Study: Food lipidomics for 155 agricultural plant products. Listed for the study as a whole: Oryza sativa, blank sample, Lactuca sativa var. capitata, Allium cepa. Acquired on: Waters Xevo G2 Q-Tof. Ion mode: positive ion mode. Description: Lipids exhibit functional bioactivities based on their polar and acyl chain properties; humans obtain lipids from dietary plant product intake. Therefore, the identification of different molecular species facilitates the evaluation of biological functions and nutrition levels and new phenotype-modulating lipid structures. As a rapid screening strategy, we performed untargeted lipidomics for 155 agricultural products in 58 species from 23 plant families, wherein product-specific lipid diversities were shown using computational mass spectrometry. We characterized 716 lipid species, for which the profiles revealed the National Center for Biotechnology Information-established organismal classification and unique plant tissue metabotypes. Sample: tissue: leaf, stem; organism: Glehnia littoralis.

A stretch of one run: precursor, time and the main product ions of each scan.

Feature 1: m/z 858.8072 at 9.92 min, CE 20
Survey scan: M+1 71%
<pre>
107.0869 (39)
109.0997 (100)
121.1028 (75)
123.1159 (34)
133.1032 (37)
135.1191 (62)
137.1341 (38)
147.1156 (40)
149.1343 (81)
161.1353 (29)
163.1500 (52)
177.1515 (20)
177.1631 (35)
200.1365 (19)
201.1675 (29)
203.1750 (29)
216.1774 (21)
217.1914 (19)
231.2149 (20)
613.5590 (25)
613.5831 (24)
614.5797 (22)
</pre>

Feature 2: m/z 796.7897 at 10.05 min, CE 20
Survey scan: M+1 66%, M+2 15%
<pre>
107.0826 (44)
111.1186 (42)
119.0825 (45)
121.0986 (29)
123.1218 (58)
124.1221 (35)
135.1221 (35)
149.1313 (27)
161.1288 (27)
163.1462 (55)
164.1518 (70)
189.1636 (79)
191.1781 (99)
205.1933 (33)
215.1781 (32)
217.1942 (37)
229.1987 (38)
413.4131 (44)
481.4773 (29)
551.5665 (100)
552.5632 (40)
707.5421 (40)
</pre>

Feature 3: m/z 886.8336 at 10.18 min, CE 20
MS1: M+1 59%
<pre>
107.0812 (15)
107.0872 (16)
109.1026 (34)
110.1017 (18)
121.0974 (20)
123.1219 (16)
137.1336 (79)
147.1140 (18)
149.1339 (100)
161.1386 (15)
163.1496 (18)
175.1496 (18)
177.1694 (21)
203.1742 (24)
203.1875 (17)
215.1884 (16)
245.2321 (16)
257.2260 (25)
354.2979 (21)
410.3852 (32)
613.5493 (46)
614.5725 (19)
</pre>

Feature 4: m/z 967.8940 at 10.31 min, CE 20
<pre>
122.1064 (100)
123.1167 (71)
135.1208 (66)
193.9514 (53)
203.1856 (58)
235.1257 (53)
358.2932 (74)
658.3679 (55)
</pre>

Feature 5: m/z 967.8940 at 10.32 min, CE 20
<pre>
100.0858 (100)
123.1196 (73)
239.2453 (100)
739.5436 (63)
</pre>

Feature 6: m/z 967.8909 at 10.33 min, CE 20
<pre>
133.0885 (42)
217.1954 (45)
288.7029 (45)
345.3085 (38)
767.1087 (100)
965.8400 (34)
967.9030 (42)
</pre>

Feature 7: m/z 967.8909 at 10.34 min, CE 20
<pre>
110.1062 (66)
161.1331 (78)
163.1540 (84)
194.9663 (78)
265.1943 (100)
332.2690 (72)
359.2140 (62)
425.2960 (59)
948.7683 (59)
</pre>

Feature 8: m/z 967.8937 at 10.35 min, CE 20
<pre>
123.1196 (20)
163.1500 (62)
265.2260 (100)
278.1716 (45)
366.8554 (21)
468.7775 (21)
690.9504 (21)
</pre>

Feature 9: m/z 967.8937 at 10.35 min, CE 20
<pre>
181.7864 (76)
183.1219 (83)
247.1884 (100)
341.0084 (100)
345.1563 (69)
621.6007 (69)
673.6340 (83)
911.2165 (100)
</pre>

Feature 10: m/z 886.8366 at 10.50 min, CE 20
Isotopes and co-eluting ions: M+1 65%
<pre>
109.1039 (39)
119.0886 (24)
121.1023 (39)
123.1113 (36)
135.1089 (45)
135.1173 (26)
137.1232 (21)
137.1355 (26)
149.1310 (47)
161.1257 (22)
161.1379 (23)
163.1519 (49)
175.1467 (48)
177.1630 (41)
197.1340 (24)
203.1683 (22)
203.1810 (48)
215.1842 (31)
229.1845 (100)
231.2020 (25)
241.1949 (23)
614.5761 (27)
</pre>

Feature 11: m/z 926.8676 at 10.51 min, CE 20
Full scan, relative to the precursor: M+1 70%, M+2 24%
<pre>
107.0873 (24)
109.0918 (16)
109.1028 (64)
121.0990 (100)
123.1128 (16)
123.1219 (15)
135.1180 (37)
149.1329 (60)
159.1154 (16)
161.1313 (36)
163.1498 (33)
164.9075 (13)
175.1360 (16)
175.1460 (31)
175.1522 (15)
187.1467 (14)
189.1626 (48)
191.1766 (14)
217.1907 (26)
259.2352 (14)
681.6394 (14)
682.6224 (22)
</pre>

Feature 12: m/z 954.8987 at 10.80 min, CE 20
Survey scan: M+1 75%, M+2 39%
<pre>
107.0897 (20)
109.1027 (75)
119.0863 (65)
121.1038 (100)
123.1204 (42)
133.1033 (58)
135.1190 (24)
137.1304 (32)
149.1301 (58)
149.1372 (58)
150.1359 (24)
161.1299 (26)
163.1444 (60)
164.1490 (24)
187.1507 (22)
189.1636 (81)
191.1818 (35)
201.1640 (18)
203.1800 (66)
681.6332 (20)
682.5891 (19)
954.8964 (22)
</pre>
